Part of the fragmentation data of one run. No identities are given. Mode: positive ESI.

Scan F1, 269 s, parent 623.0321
(125.9535 0.05); (269.9176 0.05); (287.9271 0.04); (331.9411 0.11); (351.9460 0.05); (353.9403 0.04); (373.9524 0.05); (393.9613 0.17); (413.9698 0.13); (415.9625 0.10); (455.9808 0.14); (457.9759 0.05); (475.9886 0.18); (477.9834 0.35); (540.0036 0.91); (541.0064 0.12); (558.0156 0.31); (623.0322 1.00)

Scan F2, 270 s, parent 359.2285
(81.0265 0.04); (87.9769 0.06); (97.0211 0.08); (111.0447 0.04); (123.0431 0.08); (137.0613 0.05); (155.0396 0.05); (357.2542 0.04); (359.2292 1.00)

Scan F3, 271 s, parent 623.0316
(287.9313 0.05); (289.9274 0.06); (331.9381 0.10); (333.9372 0.05); (351.9478 0.05); (393.9610 0.17); (413.9695 0.15); (415.9614 0.12); (455.9821 0.20); (457.9810 0.06); (475.9875 0.22); (477.9831 0.33); (478.9831 0.06); (540.0037 0.92); (541.0054 0.14); (558.0126 0.31); (559.0162 0.06); (623.0333 1.00)

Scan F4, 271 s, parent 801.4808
(125.0589 0.01); (167.0758 0.01); (181.0938 0.03); (182.0969 0.01); (185.0898 0.02); (186.0928 0.01); (199.1071 0.05); (200.1110 0.02); (383.2324 0.01); (384.2372 0.01); (405.2163 0.01); (419.2304 0.01); (603.3487 0.01); (797.5311 0.01); (798.5330 0.02); (799.5339 0.01); (801.4815 1.00)

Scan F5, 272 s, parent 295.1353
(119.0506 0.06); (123.0058 0.08); (179.0367 0.15); (179.0765 0.06); (195.0723 0.08); (225.0196 0.64); (227.0029 0.10); (228.9807 0.09); (237.0903 0.16); (248.9679 0.07); (265.0000 0.20); (266.9818 0.90); (267.9792 0.14); (281.0345 0.17); (283.0116 1.00); (284.0173 0.08); (284.9958 0.06); (293.1252 0.07)

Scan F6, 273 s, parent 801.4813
(125.0590 0.01); (167.0764 0.01); (181.0940 0.03); (182.0973 0.01); (185.0895 0.02); (186.0928 0.01); (199.1070 0.05); (200.1100 0.02); (383.2317 0.01); (384.2354 0.01); (405.2146 0.01); (419.2333 0.01); (603.3497 0.02); (604.3528 0.01); (797.5283 0.01); (798.5322 0.02); (799.5369 0.01); (801.4809 1.00)

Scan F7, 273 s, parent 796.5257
(111.0412 0.04); (125.0591 0.20); (143.0366 0.10); (167.0766 0.20); (181.0941 0.65); (182.0978 0.08); (185.0894 0.35); (186.0936 0.03); (199.1069 1.00); (200.1104 0.12); (365.2209 0.04); (383.2328 0.25); (384.2365 0.07); (397.2490 0.09); (796.5261 0.48)

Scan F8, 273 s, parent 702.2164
(167.0251 0.15); (223.0403 0.45); (224.0409 0.10); (225.0205 0.20); (284.9924 0.35); (297.0660 0.09); (299.0457 0.60); (300.0466 0.17); (301.0435 0.09); (355.0580 1.00); (356.0586 0.34); (357.0560 0.20); (359.0171 0.52); (360.0182 0.19); (361.0148 0.10); (371.0907 0.23); (373.0743 0.08); (429.0811 0.21)

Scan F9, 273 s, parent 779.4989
(104.0667 0.10); (125.0591 0.52); (126.0653 0.06); (143.0369 0.18); (163.0813 0.09); (167.0770 0.45); (168.0803 0.07); (181.0935 0.88); (182.0979 0.13); (184.0457 0.08); (185.0890 0.32); (186.0944 0.09); (199.1074 1.00); (200.1106 0.12); (255.1049 0.06); (383.2341 0.17); (384.2370 0.06); (777.5714 0.34)

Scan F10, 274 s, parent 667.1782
(72.9990 0.11); (149.0124 0.09); (167.0246 0.28); (184.0463 0.08); (209.0519 0.08); (225.0202 0.28); (239.0750 0.17); (284.9932 0.19); (299.0470 0.20); (341.0017 0.08); (355.0579 0.22); (359.0164 1.00); (360.0170 0.39); (361.0146 0.18); (429.0772 0.11); (495.2527 0.08); (496.2662 0.16); (552.3310 0.09)

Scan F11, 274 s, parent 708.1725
(223.0415 0.23); (224.0399 0.13); (225.0361 0.16); (284.9927 0.13); (286.9924 0.14); (299.0470 0.30); (300.0470 0.26); (301.0417 0.28); (355.0582 0.25); (356.0560 0.27); (357.0572 0.56); (358.0553 0.27); (359.0178 0.11); (359.0530 0.17); (360.0178 0.18); (361.0137 0.26); (362.0151 0.25); (708.1735 1.00)

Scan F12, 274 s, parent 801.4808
(123.0046 0.01); (125.0599 0.02); (143.0353 0.01); (167.0769 0.01); (181.0948 0.03); (182.0985 0.01); (185.0899 0.02); (186.0935 0.01); (199.1067 0.06); (200.1113 0.02); (405.2144 0.01); (419.2308 0.01); (443.2182 0.01); (603.3523 0.01); (604.3494 0.01); (798.5287 0.02); (799.5369 0.01); (801.4815 1.00)

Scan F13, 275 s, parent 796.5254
(111.0414 0.04); (125.0589 0.19); (126.0634 0.03); (143.0366 0.12); (167.0769 0.23); (181.0941 0.78); (182.0977 0.07); (185.0897 0.30); (199.1071 1.00); (200.1085 0.14); (365.2204 0.07); (383.2321 0.30); (384.2370 0.09); (397.2495 0.11); (398.2513 0.03); (581.3638 0.03); (794.6589 0.07); (796.5256 0.45)

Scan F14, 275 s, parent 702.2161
(167.0253 0.16); (223.0402 0.46); (224.0420 0.11); (225.0206 0.17); (284.9919 0.38); (297.0668 0.14); (299.0457 0.79); (300.0465 0.26); (301.0437 0.10); (355.0578 1.00); (356.0585 0.32); (357.0594 0.23); (359.0162 0.59); (360.0171 0.21); (361.0173 0.12); (371.0900 0.21); (373.0710 0.12); (429.0797 0.22)

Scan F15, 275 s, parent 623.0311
(247.9118 0.04); (289.9263 0.07); (331.9405 0.06); (351.9480 0.08); (393.9600 0.13); (395.9570 0.04); (413.9719 0.11); (415.9620 0.09); (455.9791 0.16); (457.9754 0.04); (475.9900 0.23); (477.9835 0.27); (540.0042 0.76); (540.9982 0.10); (558.0146 0.30); (559.0189 0.05); (621.4163 0.06); (623.0308 1.00)

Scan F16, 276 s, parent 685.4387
(123.0035 0.06); (179.0388 0.04); (181.0576 0.06); (193.0582 0.03); (197.0531 0.03); (209.0539 0.05); (237.0863 0.04); (251.1064 0.04); (265.0847 0.04); (295.1343 0.03); (341.1433 0.03); (355.1593 0.03); (383.1958 0.04); (398.1823 0.03); (539.2668 0.03); (683.3562 0.03); (683.4354 0.05); (685.4379 1.00)

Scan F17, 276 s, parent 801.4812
(123.0046 0.02); (125.0597 0.02); (137.0216 0.02); (167.0729 0.02); (181.0932 0.05); (185.0879 0.03); (195.0735 0.02); (199.1077 0.04); (221.0929 0.02); (239.0685 0.02); (251.1045 0.02); (253.0821 0.02); (255.0992 0.02); (295.1357 0.02); (369.1666 0.02); (405.2134 0.04); (797.5418 0.02); (801.4809 1.00)

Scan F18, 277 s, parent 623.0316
(289.9279 0.06); (311.9307 0.06); (331.9406 0.11); (351.9437 0.05); (353.9453 0.04); (393.9590 0.18); (395.9608 0.05); (413.9699 0.10); (415.9642 0.13); (455.9817 0.19); (457.9752 0.08); (475.9870 0.18); (477.9816 0.27); (478.9828 0.04); (540.0032 0.83); (541.0030 0.11); (558.0135 0.33); (623.0325 1.00)

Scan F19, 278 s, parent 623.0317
(289.9304 0.06); (329.9427 0.06); (331.9409 0.09); (351.9441 0.06); (353.9470 0.05); (393.9612 0.13); (395.9573 0.05); (413.9676 0.14); (415.9637 0.10); (455.9804 0.21); (475.9890 0.16); (477.9822 0.28); (540.0016 0.84); (541.0096 0.08); (558.0123 0.27); (559.0091 0.05); (621.4122 0.05); (623.0331 1.00)

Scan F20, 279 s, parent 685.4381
(123.0042 0.07); (123.0412 0.04); (192.0445 0.03); (209.0553 0.03); (237.0871 0.04); (267.1017 0.07); (279.1018 0.03); (281.1189 0.03); (295.1017 0.03); (295.1329 0.04); (307.1321 0.04); (329.1412 0.04); (353.1821 0.04); (369.1381 0.03); (407.2108 0.04); (683.3531 0.05); (683.4329 0.06); (685.4382 1.00)

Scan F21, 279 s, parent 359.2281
(93.0266 0.04); (101.0206 0.04); (113.0197 0.04); (123.0807 0.05); (137.0613 0.04); (148.9890 0.03); (153.0572 0.05); (179.0375 0.05); (197.0516 0.03); (303.1387 0.04); (357.2450 0.07); (359.2281 1.00)

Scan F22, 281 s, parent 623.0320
(197.0534 0.05); (289.9281 0.06); (331.9399 0.10); (351.9488 0.12); (353.9457 0.06); (373.9522 0.05); (393.9592 0.24); (413.9677 0.19); (415.9675 0.11); (455.9809 0.19); (457.9779 0.05); (475.9894 0.19); (477.9834 0.37); (540.0025 0.95); (541.0020 0.13); (558.0118 0.35); (621.4233 0.06); (623.0313 1.00)

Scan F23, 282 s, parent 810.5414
(125.0592 0.18); (143.0372 0.05); (181.0941 0.58); (182.0980 0.07); (199.1069 1.00); (200.1108 0.11); (397.2492 0.19); (398.2528 0.04); (810.5427 0.39)

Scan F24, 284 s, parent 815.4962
(123.0030 0.01); (125.0591 0.02); (126.0622 0.01); (163.0797 0.01); (181.0939 0.07); (182.0987 0.01); (199.1069 0.07); (200.1100 0.02); (213.1245 0.01); (221.0886 0.01); (397.2482 0.01); (398.2491 0.01); (399.2574 0.01); (419.2357 0.02); (617.3638 0.01); (811.5493 0.01); (812.5482 0.02); (815.4962 1.00)

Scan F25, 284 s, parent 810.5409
(107.0445 0.04); (125.0592 0.16); (143.0351 0.06); (167.0779 0.05); (181.0939 0.57); (182.0976 0.05); (185.0906 0.10); (195.1143 0.04); (199.1066 1.00); (200.1118 0.14); (213.1238 0.09); (383.2332 0.06); (397.2500 0.15); (398.2567 0.06); (810.5388 0.34)

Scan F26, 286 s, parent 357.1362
(86.9991 0.18); (95.0416 0.20); (109.0628 0.40); (123.0423 0.23); (125.0613 0.33); (147.0871 0.20); (151.0748 0.24); (151.1148 0.23); (159.0799 0.19); (165.0909 0.21); (209.0457 0.27); (251.0649 0.19); (355.1223 0.18); (355.2749 0.34); (357.1382 1.00)

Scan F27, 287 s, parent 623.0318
(269.9158 0.05); (329.9438 0.06); (331.9406 0.08); (333.9360 0.04); (349.9510 0.04); (351.9495 0.07); (393.9624 0.16); (413.9681 0.10); (415.9635 0.15); (455.9813 0.17); (457.9762 0.06); (475.9893 0.15); (477.9835 0.29); (540.0021 0.78); (541.0070 0.14); (558.0143 0.27); (621.4225 0.04); (623.0321 1.00)

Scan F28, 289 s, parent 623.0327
(125.9542 0.04); (287.9304 0.06); (289.9264 0.09); (331.9388 0.12); (351.9473 0.12); (353.9432 0.05); (393.9582 0.18); (413.9682 0.15); (415.9615 0.13); (455.9829 0.12); (457.9847 0.05); (475.9890 0.17); (477.9829 0.38); (478.9782 0.04); (540.0032 1.00); (541.0082 0.08); (558.0140 0.31); (623.0312 0.82)

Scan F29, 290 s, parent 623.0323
(289.9247 0.05); (331.9407 0.08); (351.9488 0.06); (393.9596 0.15); (395.9532 0.05); (413.9684 0.13); (415.9636 0.13); (455.9804 0.16); (457.9749 0.06); (475.9871 0.24); (477.9842 0.26); (478.9818 0.05); (540.0025 1.00); (541.0052 0.09); (558.0152 0.30); (559.0186 0.06); (621.4039 0.05); (623.0306 0.89)

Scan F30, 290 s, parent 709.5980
(118.0100 0.01); (123.0067 0.03); (181.0575 0.01); (193.0562 0.01); (197.0524 0.02); (209.0551 0.01); (223.0702 0.02); (255.1019 0.02); (311.2781 0.02); (351.1607 0.02); (353.1818 0.01); (367.1497 0.01); (407.1968 0.01); (551.3294 0.01); (607.3830 0.01); (707.3926 0.01); (707.4942 0.01); (709.5978 1.00)

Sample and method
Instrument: impact HD
Run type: blank
Title: Pseudo-nitzschia multistriata
Keywords: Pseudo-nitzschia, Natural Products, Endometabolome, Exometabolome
